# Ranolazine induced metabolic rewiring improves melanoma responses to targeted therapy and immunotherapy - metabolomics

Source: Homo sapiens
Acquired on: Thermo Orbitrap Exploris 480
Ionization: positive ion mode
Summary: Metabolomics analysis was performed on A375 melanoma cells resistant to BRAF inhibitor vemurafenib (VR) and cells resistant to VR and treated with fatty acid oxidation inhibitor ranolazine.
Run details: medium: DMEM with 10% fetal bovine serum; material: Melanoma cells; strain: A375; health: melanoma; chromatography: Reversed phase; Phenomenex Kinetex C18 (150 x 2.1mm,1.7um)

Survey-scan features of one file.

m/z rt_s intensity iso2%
501.376 179 5.0e4 -
754.536 180 9.8e5 -
780.552 180 9.4e5 -
728.521 180 3.3e5 -
408.368 180 2.9e5 -
381.131 180 2.9e5 -
413.324 180 2.0e5 -
140.068 180 2.0e5 -
792.554 180 1.7e5 -
752.521 180 1.6e5 -
681.484 180 1.3e5 -
778.537 180 1.2e5 -
828.552 180 9.9e4 -
360.363 180 8.5e4 -
740.521 180 8.3e4 -
726.463 180 7.8e4 -
802.536 180 7.6e4 -
353.266 180 7.0e4 -
744.225 180 6.0e4 -
858.599 180 5.5e4 -
814.573 180 5.4e4 -
788.558 180 5.3e4 -
816.589 180 4.8e4 -
369.298 180 1.6e5 -
87.092 181 6.6e5 -
128.118 181 5.7e5 -
140.082 181 5.4e5 -
123.079 181 4.6e5 -
111.092 181 3.2e5 -
112.087 181 2.9e5 -
110.071 181 2.6e5 -
95.060 181 2.0e5 -
122.071 181 1.8e5 -
151.098 181 1.2e5 -
110.522 182 1.4e5 -
85.076 182 1.2e6 -
151.098 182 1.3e5 -
376.319 182 6.3e4 -
609.340 182 6.1e4 -
408.309 182 2.2e5 -
